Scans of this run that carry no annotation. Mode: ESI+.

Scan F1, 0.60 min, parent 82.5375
mass, Intensity
54.9384, 128
56.9407, 67
56.9643, 999
58.9320, 189
58.9982, 140
60.9911, 67
69.0296, 262
71.0318, 250
71.9514, 128
72.0278, 91
74.9268, 73
74.9736, 219
77.0082, 128
78.0090, 152
79.0064, 67
80.0349, 128

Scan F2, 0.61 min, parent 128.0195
mass, Intensity
55.9344, 171
56.9655, 96
57.9344, 42
60.9875, 34
71.9489, 49
82.0146, 46
82.0619, 32
82.0655, 40
84.9596, 219
85.0089, 48
97.0073, 304
98.0584, 36
100.0224, 61
102.9488, 46
102.9701, 82
105.0036, 168
111.9597, 69
116.9678, 34
118.0346, 285
119.0366, 39
120.0307, 47
120.0362, 38
120.9562, 40
120.9805, 74
123.0132, 999
123.9530, 34
124.0145, 152
125.0028, 51
125.0117, 71
128.0209, 31

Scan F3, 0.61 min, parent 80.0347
mass, Intensity
56.9647, 999
57.0366, 46
58.9943, 72
68.9926, 61
74.9268, 77
77.0083, 236
77.0167, 61

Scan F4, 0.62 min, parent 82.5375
mass, Intensity
56.0501, 63
56.9645, 999
58.9975, 103
60.9945, 69
67.8997, 77
68.0964, 52
71.9521, 149
77.0090, 312
79.0056, 60
79.0197, 152
80.0339, 52

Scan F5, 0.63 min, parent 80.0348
mass, Intensity
44.9757, 143
53.0384, 68
53.9401, 107
56.9645, 999
58.9964, 43
61.0133, 118
71.0304, 90
77.0079, 90

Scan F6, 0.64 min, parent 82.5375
mass, Intensity
54.9373, 123
56.9650, 999
58.9330, 107
58.9993, 174
60.9602, 135
69.0205, 147
71.9521, 111
72.0273, 83
77.0025, 119
77.0080, 491
78.0097, 103
79.0190, 139
80.0344, 91

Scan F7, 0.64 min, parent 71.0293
mass, Intensity
58.9975, 999
60.8363, 605
66.4599, 182
69.0265, 166
71.0290, 711

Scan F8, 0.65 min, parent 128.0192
mass, Intensity
55.9347, 62
56.9645, 165
60.9579, 62
63.9429, 55
71.9505, 56
82.0629, 44
82.0675, 60
84.9601, 155
97.0073, 137
100.0255, 32
102.9704, 44
105.0042, 199
107.0027, 42
107.9730, 77
118.0344, 292
120.0328, 46
120.9605, 37
120.9818, 232
123.0143, 999
124.0168, 128
125.0104, 62
125.0176, 63
125.9650, 69
125.9902, 130
128.0168, 35

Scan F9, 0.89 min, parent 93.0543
mass, Intensity
45.0325, 825
62.9921, 391
66.0279, 999
75.0097, 608
77.0229, 478

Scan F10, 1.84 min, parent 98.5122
mass, Intensity
54.0342, 827
55.9346, 413
56.9643, 413
58.0099, 310
58.0289, 792
78.9957, 999
80.0339, 551
89.9425, 310
95.0175, 448
96.0081, 827
96.9949, 620

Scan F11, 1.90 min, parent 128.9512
mass, Intensity
55.0560, 102
55.9344, 482
56.9647, 73
71.9293, 67
71.9542, 70
72.9361, 47
78.9953, 55
81.0701, 35
82.0651, 193
83.0619, 35
83.0682, 38
84.0826, 61
86.0601, 32
88.0756, 47
89.9404, 55
90.9015, 53
90.9480, 82
91.0556, 96
97.0076, 999
99.0097, 38
100.0751, 126
100.9916, 38
105.9311, 47
108.9580, 55
109.0295, 67
110.0584, 38
112.9910, 47
116.9658, 96
118.9759, 55
123.9434, 70
125.9454, 64
125.9607, 260
125.9808, 44
126.9669, 64
127.0326, 67
128.9512, 41

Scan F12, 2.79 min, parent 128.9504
mass, Intensity
55.0537, 171
55.9341, 447
56.9633, 89
68.9413, 70
69.0684, 51
71.9285, 89
78.9971, 66
81.0466, 93
82.0641, 190
84.0789, 144
86.0139, 109
86.0220, 175
87.0928, 124
88.0767, 373
88.9720, 132
91.0592, 140
95.0522, 136
96.9733, 74
97.0084, 999
107.9750, 58
108.9567, 159
115.0199, 58
115.9616, 62
118.0348, 93
118.9624, 74
118.9823, 54
119.9403, 78
120.0225, 89
123.0127, 51
123.9440, 86
123.9693, 54
125.0100, 62
125.9608, 210
126.9693, 70
127.0273, 117
127.0594, 54

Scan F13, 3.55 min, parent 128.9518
mass, Intensity
54.0329, 77
55.0547, 31
55.9335, 153
55.9475, 34
56.0489, 71
57.0313, 99
58.0627, 48
71.9263, 68
72.0442, 34
82.0664, 318
84.9588, 51
86.0841, 31
88.0776, 91
88.9529, 37
90.9495, 74
91.0523, 43
93.0570, 34
95.0070, 37
97.0084, 999
105.9346, 54
106.9801, 74
106.9908, 111
107.9700, 37
108.9552, 136
113.1123, 179
119.9526, 31
120.0229, 111
123.9441, 122
125.0022, 57
125.9663, 85
128.9503, 31

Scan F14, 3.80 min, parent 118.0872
mass, Intensity
55.0421, 127
55.0546, 307
56.0580, 74
57.9353, 53
58.0644, 227
59.0723, 565
60.0762, 90
71.0516, 106
78.9988, 53
85.0082, 63
90.9481, 90
91.0550, 58
96.9943, 90
97.0064, 571
101.9389, 53
106.9639, 95
108.9575, 159
111.9490, 74
112.9543, 53
113.9651, 53
115.0620, 322
118.0849, 999

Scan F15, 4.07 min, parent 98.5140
mass, Intensity
55.9358, 464
66.0471, 357
70.0391, 535
78.9853, 642
80.9438, 571
90.9489, 999
96.0487, 321
96.9926, 357

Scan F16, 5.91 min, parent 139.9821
mass, Intensity
48.0629, 96
58.9545, 131
67.0564, 46
79.0246, 39
79.0551, 50
80.9446, 184
81.0675, 39
83.0489, 81
84.0801, 42
85.0269, 42
91.0553, 50
93.0645, 39
97.0999, 53
98.9541, 39
99.0912, 42
103.1432, 39
108.0549, 39
111.0971, 89
115.9612, 57
115.9675, 71
116.8781, 71
116.9653, 999
118.9647, 166
119.9416, 42
121.1077, 106
121.9711, 128
122.0730, 255
125.0119, 156
128.0605, 60
129.9733, 64
130.9781, 117
131.9764, 64
134.9741, 60
135.1027, 53
135.9658, 57
139.9806, 53

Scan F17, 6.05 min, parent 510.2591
mass, Intensity
133.1010, 169
135.1154, 123
161.0961, 399
172.1015, 121
179.1085, 317
194.0961, 271
197.1177, 619
203.1026, 224
216.0913, 485
225.0961, 999
226.9999, 89
234.1017, 336
239.0529, 89
243.1068, 156
253.0817, 110
271.0845, 209
296.1349, 300
305.1420, 273
314.1453, 627
323.1516, 781
323.6510, 325
323.6697, 102
331.0979, 108
331.1078, 85
332.0532, 184
332.1557, 345
332.6577, 164
387.1954, 92
412.2048, 719
412.7031, 468
413.1666, 91
413.2058, 118
431.1754, 88
449.1851, 150
449.2017, 101
467.2138, 102

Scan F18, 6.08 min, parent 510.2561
mass, Intensity
83.0889, 265
135.1161, 380
161.0966, 946
162.1000, 199
179.1083, 615
194.0971, 398
197.1163, 977
198.1228, 217
216.0902, 566
225.0971, 999
234.1075, 248
238.0832, 270
253.0733, 252
254.0448, 248
268.1692, 270
269.0607, 217
271.0853, 380
272.0898, 212
289.0889, 217
296.1392, 225
305.1409, 230
312.1248, 279
314.0422, 225
314.0630, 186
314.1483, 367
317.1660, 181
318.0834, 217
323.1506, 451
323.6532, 491
323.6705, 203
332.0505, 424
332.1524, 190
412.1960, 659
413.1889, 274
446.1669, 230
449.1823, 274

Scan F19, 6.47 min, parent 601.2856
mass, Intensity
98.0691, 381
104.0531, 618
118.0538, 238
120.0784, 276
165.1315, 409
166.1280, 228
184.0993, 400
189.1125, 276
207.1408, 504
207.1548, 238
227.1727, 238
229.1425, 333
236.1535, 447
257.1816, 266
259.0776, 247
262.1001, 333
263.0913, 286
277.1007, 371
295.0882, 314
312.1937, 295
331.1040, 257
347.1888, 257
357.2056, 390
364.1348, 533
366.1649, 266
387.2054, 371
401.1794, 409
403.1663, 409
405.1905, 314
423.1993, 238
424.0225, 238
437.2288, 609
472.1545, 495
530.1627, 238
599.2684, 999
599.3197, 419

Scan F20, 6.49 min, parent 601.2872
mass, Intensity
91.0406, 55
93.0411, 91
135.1183, 74
165.1283, 194
166.1366, 55
172.1206, 51
191.1083, 53
228.1104, 46
231.0507, 56
238.1863, 93
257.1788, 90
259.0415, 53
273.1583, 51
287.1867, 43
296.0973, 79
305.1093, 43
311.1253, 45
321.0911, 48
323.6516, 75
359.1725, 45
384.2480, 51
401.1619, 45
409.1796, 50
423.0759, 53
428.9562, 43
438.2465, 51
438.2738, 43
455.1846, 46
469.3232, 59
509.2440, 43
514.0534, 74
543.2807, 59
582.2448, 67
599.2750, 188
599.6084, 69
601.2802, 999

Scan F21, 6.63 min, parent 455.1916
mass, Intensity
102.0566, 86
105.0724, 68
119.0624, 51
123.0821, 95
123.1196, 42
179.1145, 97
189.0521, 48
197.1144, 61
198.1252, 48
239.0889, 48
241.2273, 44
247.1414, 44
267.0490, 46
281.1352, 48
287.0360, 73
291.1290, 44
293.1359, 51
293.6851, 55
308.0895, 44
332.1758, 46
332.9667, 44
338.0295, 57
339.1109, 59
345.0183, 57
347.1387, 51
356.1033, 62
369.1000, 77
379.1957, 62
396.1367, 51
416.2619, 132
423.1821, 51
441.3676, 99
452.3628, 51
453.1965, 44
453.2196, 57
455.1884, 999

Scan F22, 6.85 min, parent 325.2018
mass, Intensity
76.0717, 420
79.0532, 648
81.0703, 723
83.0848, 289
91.0534, 517
93.0699, 979
95.0853, 999
97.0652, 434
97.1019, 393
99.0795, 379
101.0598, 489
105.0719, 565
107.0839, 613
109.0622, 413
113.0664, 434
117.0693, 338
119.0858, 351
121.0652, 289
121.1008, 289
123.0800, 296
131.0843, 538
133.1060, 289
135.0829, 386
135.1160, 317
136.0798, 544
149.0950, 434
153.0836, 344
165.1291, 338
185.0862, 317
187.1096, 427
225.0909, 303
237.1556, 351
245.1912, 420
269.1613, 296
289.1926, 792
291.1979, 372

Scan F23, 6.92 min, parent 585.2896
mass, Intensity
113.0252, 27
127.1371, 34
159.1070, 36
163.1161, 38
185.0840, 26
188.0797, 34
236.1565, 24
255.1053, 34
256.1394, 34
257.1599, 24
259.0872, 47
269.1825, 31
275.0559, 25
329.0505, 36
334.0995, 35
343.1643, 27
345.1699, 33
353.1848, 27
364.2685, 32
365.2077, 31
385.1808, 25
401.1920, 41
410.2048, 30
421.2253, 24
423.1830, 24
423.3495, 56
429.1914, 25
436.0211, 31
441.2143, 32
450.9581, 41
509.2562, 38
551.2499, 51
567.2477, 33
567.2837, 31
583.2841, 139
585.2877, 999

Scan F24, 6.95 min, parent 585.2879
mass, Intensity
112.9936, 45
177.0779, 24
201.1308, 28
224.0152, 28
227.1246, 26
229.1169, 27
229.1332, 39
235.1079, 25
236.1474, 21
241.1007, 23
241.1618, 23
251.1406, 28
267.1211, 25
267.1468, 29
277.0869, 26
280.1537, 26
299.1431, 41
313.1821, 27
321.1682, 26
349.2114, 29
351.2027, 27
363.0116, 23
403.2241, 37
406.2495, 22
423.2015, 41
423.2382, 41
423.2660, 60
439.2133, 24
441.2216, 24
483.5234, 24
505.2086, 24
517.5482, 35
583.2534, 36
583.2939, 106
583.3109, 61
585.2878, 999

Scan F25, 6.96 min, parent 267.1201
mass, Intensity
57.0316, 164
67.0530, 164
77.0385, 152
81.0439, 158
81.0682, 169
85.0278, 378
91.0555, 220
93.0712, 209
95.0164, 169
105.0330, 305
105.0734, 231
107.0509, 152
107.0850, 152
111.0796, 147
129.0387, 248
129.0745, 158
131.0858, 429
135.0804, 203
135.0868, 198
135.1164, 186
136.0744, 181
145.1025, 209
148.1232, 237
153.0721, 152
161.0954, 152
168.0977, 175
169.0841, 288
175.0764, 209
175.1152, 164
191.1428, 248
219.1055, 152
229.0623, 152
231.1032, 271
239.1065, 203
247.1495, 186
267.1221, 999

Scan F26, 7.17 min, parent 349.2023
mass, Intensity
81.0336, 109
87.0442, 151
93.0714, 172
97.0656, 109
105.0703, 207
107.0482, 137
107.0860, 254
109.0642, 119
109.1016, 107
119.0913, 112
129.0708, 175
131.0880, 242
137.1018, 140
141.0701, 100
145.0626, 107
147.1155, 126
149.0584, 100
149.0718, 140
157.1016, 107
159.0802, 154
163.0767, 121
165.0881, 102
193.1272, 98
201.1278, 133
215.1564, 105
237.1388, 121
245.0870, 98
245.1366, 149
245.1569, 130
269.1596, 105
309.0961, 191
331.1873, 135
331.1997, 123
347.1751, 207
347.1981, 272
349.2053, 999

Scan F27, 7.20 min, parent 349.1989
mass, Intensity
69.0702, 88
91.0552, 296
93.0702, 88
95.0486, 197
95.0846, 86
102.0551, 95
105.0709, 255
107.0500, 120
109.0669, 113
109.1028, 84
117.0728, 86
123.0835, 97
125.0998, 160
129.0708, 176
131.0868, 115
137.0941, 108
145.1084, 138
147.0799, 136
149.0630, 104
156.0988, 99
169.1081, 136
171.1189, 124
173.0970, 104
173.1334, 113
189.0964, 140
193.1218, 106
199.1474, 104
203.0653, 84
205.0865, 93
221.0368, 84
221.1342, 84
285.1949, 120
291.1507, 140
331.1856, 165
347.1773, 230
349.2029, 999

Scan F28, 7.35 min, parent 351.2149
mass, Intensity
44.9874, 441
81.0685, 386
85.0681, 490
90.9709, 380
93.0700, 515
95.0860, 490
101.0594, 368
105.0696, 925
107.0862, 601
109.0660, 349
117.0683, 539
119.0841, 325
121.0654, 441
127.1105, 337
129.0780, 386
131.0826, 331
133.1026, 441
135.0826, 349
145.1008, 631
147.0793, 343
149.1016, 319
151.0772, 441
151.1137, 503
159.1158, 331
159.1213, 325
161.0974, 306
161.1327, 466
173.1010, 337
175.0780, 337
179.1130, 343
183.1214, 435
193.1319, 374
205.1258, 619
317.2184, 594
335.2331, 405
349.1976, 999

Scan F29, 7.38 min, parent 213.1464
mass, Intensity
54.9358, 112
56.9658, 140
60.0453, 173
79.0535, 151
91.0533, 229
95.0486, 123
97.0274, 190
103.0532, 134
105.0676, 117
107.0846, 156
108.9114, 140
119.0480, 151
121.0625, 296
123.1176, 352
124.0765, 246
129.0699, 134
131.0931, 162
133.0365, 296
133.1043, 167
135.1136, 128
138.9955, 128
139.9727, 167
145.0246, 123
145.1233, 212
148.9822, 134
150.0994, 112
161.1011, 195
163.0354, 128
167.9858, 128
179.1021, 234
179.1121, 246
187.1263, 195
197.1226, 173
199.0653, 162
203.0788, 167
213.1442, 999

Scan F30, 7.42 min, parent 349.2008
mass, Intensity
67.0149, 63
79.0546, 59
85.0273, 54
87.0456, 67
91.0551, 162
93.0696, 158
105.0692, 133
107.0546, 56
107.0848, 123
108.0893, 63
109.0668, 142
111.0810, 68
119.0854, 142
119.0920, 108
123.0785, 87
129.0713, 72
135.0829, 55
139.0761, 58
141.0689, 70
145.1014, 67
159.0850, 83
161.0974, 94
163.0743, 58
179.1105, 74
199.1144, 60
221.1166, 56
233.1596, 95
244.0882, 84
259.1172, 54
287.1705, 70
310.1508, 66
313.1886, 55
332.1874, 59
347.1841, 179
347.2075, 95
349.1985, 999

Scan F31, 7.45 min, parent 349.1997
mass, Intensity
69.0702, 30
79.0539, 33
83.0506, 33
91.0549, 50
93.0692, 30
95.0859, 50
105.0695, 55
109.0663, 34
119.0852, 80
123.0796, 34
129.0711, 43
131.0854, 37
133.0680, 30
133.1059, 52
137.0607, 26
145.0626, 29
159.1190, 26
161.0837, 27
161.0943, 27
163.1172, 33
167.0806, 25
170.1046, 25
173.0983, 28
173.1309, 26
177.1051, 25
185.1134, 33
215.1197, 39
223.1126, 27
227.0821, 33
286.1531, 29
295.1774, 43
297.1876, 31
331.1886, 53
333.2106, 30
347.1812, 64
349.1989, 999

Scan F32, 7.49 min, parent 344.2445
mass, Intensity
79.0534, 291
81.0700, 896
91.0533, 999
93.0705, 806
95.0494, 399
97.0656, 390
105.0696, 686
107.0490, 566
107.0876, 798
117.0708, 484
119.0863, 935
121.1019, 360
129.0693, 313
131.0861, 399
131.0931, 472
133.1015, 643
135.0794, 583
139.0776, 287
143.0852, 304
145.1007, 630
147.0795, 304
147.1169, 437
149.0947, 394
153.0890, 510
157.0873, 600
158.1023, 287
159.1162, 394
173.1057, 317
175.1095, 373
185.1192, 343
193.1228, 334
207.1424, 317
251.1669, 356
271.1709, 347
273.1830, 420
291.2021, 339

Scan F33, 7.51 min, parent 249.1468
mass, Intensity
57.0717, 133
67.0586, 102
79.0519, 162
79.0555, 176
91.0543, 122
93.0691, 142
97.0666, 156
101.0846, 88
105.0616, 79
105.0706, 199
106.0754, 145
107.0545, 99
113.0603, 77
113.0716, 102
118.0805, 119
119.0867, 142
123.0820, 88
125.1008, 94
128.0621, 77
129.0776, 94
131.0870, 148
137.0611, 91
143.0865, 85
147.1152, 88
157.1026, 79
161.1311, 77
164.9190, 167
174.1343, 79
175.1138, 97
183.1265, 97
187.1547, 85
197.1474, 97
205.1280, 102
211.0092, 116
221.0432, 91
249.1484, 999

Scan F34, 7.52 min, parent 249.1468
mass, Intensity
55.0533, 73
81.0342, 128
81.0720, 160
93.0700, 73
95.0463, 79
95.0859, 70
97.0691, 87
105.0697, 125
105.0745, 111
109.0294, 207
109.1078, 122
109.9831, 87
110.0999, 70
113.0220, 93
113.0603, 82
119.0863, 137
121.0299, 93
121.0669, 87
127.9977, 90
131.0916, 108
131.1102, 73
135.0845, 146
135.1124, 90
149.0940, 117
151.1086, 163
159.0820, 76
162.1030, 99
177.0992, 70
179.0788, 73
203.1111, 140
204.1107, 82
213.1143, 140
227.0111, 82
229.1617, 117
241.0296, 79
249.1478, 999

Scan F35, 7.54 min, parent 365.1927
mass, Intensity
79.0550, 60
81.0703, 32
83.0487, 32
93.0681, 46
95.0874, 76
107.0537, 39
109.0639, 53
117.0691, 42
117.0742, 34
119.0857, 37
137.0940, 32
147.1138, 37
151.0737, 32
155.0865, 36
159.0812, 49
159.1178, 41
161.0945, 71
163.0768, 34
164.0852, 39
179.1500, 34
181.0921, 43
189.1024, 32
191.0914, 39
205.1003, 36
225.1772, 33
235.1309, 33
237.1267, 55
273.1944, 33
275.1697, 44
310.1613, 39
329.1812, 38
349.2144, 51
363.1527, 55
363.1749, 77
363.1852, 67
365.1942, 999

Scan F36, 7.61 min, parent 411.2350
mass, Intensity
81.0685, 52
109.0682, 54
119.0855, 73
123.0618, 69
131.0903, 79
151.1182, 49
156.0954, 96
178.1017, 51
181.1094, 73
185.0840, 51
195.1492, 51
208.0504, 97
217.0863, 73
220.1174, 81
229.1351, 82
281.9383, 51
294.1079, 61
298.9813, 64
313.3053, 81
325.0815, 100
330.0850, 66
331.1441, 54
347.1662, 66
351.2037, 91
351.2150, 117
352.2258, 51
369.2447, 52
391.1508, 70
393.1606, 52
396.2312, 58
409.1632, 57
409.1931, 51
409.2204, 87
409.2398, 55
409.6671, 55
411.2350, 999

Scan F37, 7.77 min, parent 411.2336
mass, Intensity
83.0853, 35
97.0102, 44
101.0975, 40
107.0860, 38
119.0890, 57
123.0486, 70
123.0790, 76
144.1016, 48
155.0675, 49
166.0302, 41
181.1180, 34
209.0260, 50
219.1217, 38
229.0719, 59
237.1628, 42
255.1095, 65
259.1023, 38
269.1386, 37
272.1338, 35
275.1414, 38
289.0273, 57
296.0981, 52
329.2155, 57
333.1412, 68
347.2349, 42
351.2102, 119
351.3083, 50
352.2214, 61
365.1142, 46
368.2472, 49
371.3445, 46
375.1689, 60
375.2354, 49
409.1868, 50
409.2268, 89
411.2351, 999

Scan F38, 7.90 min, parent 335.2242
mass, Intensity
64.9293, 325
79.0560, 640
81.0705, 601
91.0543, 960
93.0690, 699
95.0500, 373
95.0855, 485
97.0640, 393
105.0719, 815
107.0476, 456
107.0845, 456
108.1323, 306
109.0643, 441
109.1015, 340
117.0694, 664
119.0852, 999
121.1014, 548
123.1177, 470
129.0708, 480
131.0854, 984
133.1029, 378
141.0715, 340
143.0858, 815
145.1004, 621
149.0945, 504
157.1027, 422
159.1180, 330
171.1281, 369
177.0944, 524
199.1109, 432
201.1254, 335
209.1229, 509
215.1411, 364
281.1879, 325
317.2111, 364
333.2158, 407

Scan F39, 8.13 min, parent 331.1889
mass, Intensity
67.0551, 112
81.0694, 147
91.0536, 124
93.0705, 199
95.0851, 221
105.0690, 103
107.0860, 153
109.1011, 153
119.0862, 141
127.0772, 176
131.0906, 118
133.1020, 81
135.1150, 99
143.0864, 170
145.1016, 110
147.0820, 97
147.1176, 101
157.1019, 118
157.1278, 153
158.1315, 108
159.0775, 83
159.1196, 106
168.1054, 87
169.1010, 105
173.1228, 106
203.1063, 252
210.0179, 85
215.1171, 93
220.1429, 116
221.1142, 165
249.1694, 114
297.1830, 83
313.1794, 105
315.1924, 85
329.1712, 141
331.1867, 999

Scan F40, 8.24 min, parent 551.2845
mass, Intensity
81.0680, 49
111.0808, 29
121.0986, 33
137.0557, 30
145.1013, 43
153.0880, 32
175.1559, 38
183.1165, 39
183.1839, 30
185.0400, 32
185.0469, 46
189.1318, 63
194.1067, 32
201.0411, 58
237.1297, 48
237.2278, 57
239.1763, 37
245.1349, 38
247.1721, 33
259.0861, 38
259.2085, 37
277.0884, 99
299.2720, 40
301.0873, 32
311.0837, 30
318.0866, 36
323.1452, 36
331.0965, 51
333.1942, 40
368.2652, 69
389.2233, 33
396.2401, 30
438.1939, 34
464.1989, 36
549.2681, 75
551.2881, 999

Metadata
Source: Dictyotales
Mass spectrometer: UHPLC-ESI-MS qTof
Study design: Metabolomic profiles of a worldwide collection of brown algae of the order Dictyotales were acquired to link chemistry to phylogeny and environment. Runs are individual algal specimens plus methanol blanks.
Preparation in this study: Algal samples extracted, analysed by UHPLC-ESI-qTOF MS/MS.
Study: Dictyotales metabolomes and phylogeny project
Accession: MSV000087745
